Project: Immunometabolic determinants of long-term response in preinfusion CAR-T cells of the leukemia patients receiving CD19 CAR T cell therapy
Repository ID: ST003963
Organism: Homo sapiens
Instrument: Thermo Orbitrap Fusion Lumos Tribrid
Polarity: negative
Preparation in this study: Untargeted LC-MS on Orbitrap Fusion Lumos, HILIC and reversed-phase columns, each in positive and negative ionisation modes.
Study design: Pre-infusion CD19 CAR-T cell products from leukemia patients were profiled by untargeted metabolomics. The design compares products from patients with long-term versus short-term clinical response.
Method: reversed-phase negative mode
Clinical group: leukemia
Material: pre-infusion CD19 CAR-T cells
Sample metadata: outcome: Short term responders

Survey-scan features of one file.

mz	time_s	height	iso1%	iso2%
215.869	284	1.8e5	-	-
125.036	285	7.0e4	-	-
157.863	285	6.5e4	-	-
129.056	286	8.2e4	-	-
146.939	287	2.5e5	-	-
116.035	287	7.0e4	-	-
217.866	288	1.1e5	-	-
117.929	288	8.0e4	-	-
123.947	288	6.2e4	-	-
209.834	288	5.6e4	-	-
202.058	289	8.7e4	-	-
190.929	290	3.8e5	-	-
112.999	290	2.2e5	-	-
198.938	290	6.0e4	-	-
387.026	290	2.2e5	12	-
404.016	290	9.6e4	12	-
111.020	291	1.1e5	-	-
201.079	291	5.5e4	-	-
122.025	291	1.1e5	-	-
207.836	293	1.8e5	-	-
125.873	293	8.3e4	-	-
420.145	293	8.0e4	-	-
127.870	293	5.1e4	-	-
171.012	293	2.5e5	7	-
207.931	293	2.2e5	-	-
145.931	293	1.9e5	-	-
205.839	293	1.8e5	-	-
202.051	293	6.2e4	-	-
225.898	294	1.0e5	-	-
230.102	295	1.7e5	12	-
160.842	295	8.5e4	-	-
162.839	295	8.3e4	-	-
157.051	296	9.3e4	-	-
201.685	296	5.5e4	-	-
159.067	297	2.7e5	8	-
165.020	297	2.4e5	-	-
121.030	297	1.1e5	-	-
219.846	297	5.5e4	-	-
257.819	297	5.3e4	-	-
202.054	298	7.4e4	-	-
122.025	299	9.9e4	-	-
202.049	301	5.4e4	-	-
215.093	310	6.6e4	13	-
202.058	312	9.4e4	-	-
186.114	313	1.1e5	-	-
112.999	314	2.3e5	-	-
126.905	314	3.2e5	-	-
273.098	315	1.3e5	14	-
122.025	317	1.1e5	-	-
209.004	318	6.6e4	-	-
136.052	318	5.7e4	-	-
165.075	318	4.9e4	-	-
111.020	320	1.3e5	-	-
127.015	320	1.2e5	-	-
141.031	320	9.9e4	-	-
130.993	321	9.0e4	-	-
131.072	321	8.1e4	-	-
185.028	322	7.9e4	-	-
116.035	322	7.4e4	-	-
213.964	324	1.2e5	-	-
202.090	325	1.8e5	-	-
273.098	326	1.2e5	15	-
202.059	327	1.5e5	-	-
179.035	327	5.8e4	-	-
136.052	328	5.7e4	-	-
202.476	328	4.9e4	-	-
193.070	329	2.6e5	8	-
145.087	331	5.5e4	-	-
202.047	333	4.9e4	-	-
165.075	336	1.8e5	-	-
275.073	336	1.5e5	11	-
179.035	338	1.3e5	-	-
135.045	338	5.9e4	-	-
261.134	338	7.4e4	-	-
174.956	339	2.8e5	-	-
200.131	340	5.7e4	-	-
201.685	340	6.6e4	-	-
313.081	340	6.2e4	-	-
127.077	342	1.5e5	7	-
207.012	342	1.4e5	9	-
231.124	342	5.2e4	-	-
106.041	343	1.2e5	-	-
202.055	344	8.2e4	-	-
146.966	346	1.7e5	-	-
226.995	346	1.4e5	-	-
353.050	346	8.2e4	-	-
168.990	348	6.4e4	-	-
202.475	348	5.7e4	-	-
126.905	350	2.1e5	-	-
199.099	350	9.6e4	-	-
173.082	350	2.0e5	8	-
162.999	351	6.8e4	-	-
153.031	351	6.0e4	-	-
202.061	351	1.9e5	-	-
228.994	351	1.4e5	-	-
202.100	351	9.9e4	-	-
201.683	351	6.9e4	-	-
209.079	353	5.7e4	-	-
202.054	361	1.2e5	-	-
221.082	361	9.0e4	-	-
223.028	362	5.2e4	-	-
227.093	365	1.7e5	14	-
214.145	365	6.0e4	-	-
126.905	368	3.0e5	-	-
202.055	370	5.5e4	-	-
114.020	370	5.0e4	-	-
145.087	371	7.1e4	-	-
137.025	377	9.9e4	12	-
223.028	377	8.4e4	-	-
202.048	378	5.0e4	-	-
123.020	378	4.9e4	-	-
125.036	378	9.6e4	-	-
111.020	379	1.3e5	-	-
113.036	379	4.9e4	-	-
201.115	380	3.7e5	-	-
201.686	380	6.6e4	-	-
202.061	382	1.9e5	-	-
185.082	382	5.5e4	-	-
126.905	382	2.5e5	-	-
202.090	383	3.1e5	-	-
259.001	384	2.3e5	8	-
180.990	385	2.2e5	-	-
122.036	385	8.9e4	-	-
136.052	385	7.4e4	-	-
116.026	385	5.0e4	-	-
202.058	385	1.9e5	-	-
211.000	386	1.6e5	-	-
244.986	386	1.4e5	-	-
202.053	386	9.0e4	-	-
202.102	386	9.0e4	-	-
202.109	386	6.0e4	-	-
168.031	386	5.5e4	-	-
106.041	387	1.8e5	-	-
109.041	387	1.4e5	-	-
122.036	387	8.2e4	-	-
134.036	387	7.8e4	-	-
148.052	387	6.5e4	-	-
202.057	388	1.7e5	-	-
299.027	389	7.0e4	-	-
228.161	389	1.4e5	-	-
345.156	391	5.0e4	-	-
192.990	393	2.9e5	-	-
201.687	393	6.5e4	-	-
202.058	398	2.1e5	-	-
202.052	398	7.6e4	-	-
218.988	399	1.5e5	-	-
164.997	399	1.0e5	-	-
207.005	399	7.3e4	-	-
291.008	399	4.0e5	8	-
201.000	399	5.9e4	-	-
228.991	403	4.0e5	-	-
173.119	403	7.1e4	-	-
223.020	403	6.4e4	-	-
142.993	404	6.1e4	-	-
152.036	405	2.3e5	-	-
183.005	406	6.6e4	-	-
202.048	406	6.5e4	-	-
211.098	406	6.2e4	-	-
167.108	406	5.6e4	-	-
236.097	406	8.1e4	-	-
202.058	407	2.2e5	-	-
176.998	407	1.7e5	-	-
159.103	407	9.1e4	-	-
208.984	408	1.6e5	-	-
201.684	409	1.0e5	-	-
152.997	410	2.2e5	-	-
132.991	410	6.0e4	-	-
294.066	410	5.6e4	-	-
201.999	410	5.3e4	-	-
202.055	411	1.4e5	-	-
273.171	411	6.2e4	-	-
357.062	411	6.0e4	-	-
213.015	411	1.2e5	-	-
112.999	412	2.2e5	-	-
216.993	412	6.0e4	-	-
202.057	413	1.5e5	-	-
224.979	414	5.3e4	-	-
193.091	415	7.5e4	-	-
152.036	416	3.6e5	8	-
202.057	418	2.9e5	-	-
202.045	418	1.1e5	-	-
224.996	418	1.8e5	-	-
205.009	418	1.3e5	-	-
514.285	418	9.7e4	37	-
245.004	419	1.4e5	-	-
173.119	420	6.8e4	-	-
204.989	420	2.3e5	-	-
241.011	420	1.6e5	-	-
180.992	420	6.3e4	-	-
202.476	421	1.1e5	-	-
309.102	421	6.6e4	-	-
431.229	422	8.0e4	-	-
195.007	422	5.6e4	-	-
209.003	422	1.4e5	-	-
190.994	422	9.6e4	-	-
145.009	422	7.1e4	-	-
297.147	422	6.1e4	-	-
201.686	423	1.5e5	-	-
202.025	423	7.3e4	-	-
276.992	423	2.2e5	-	-
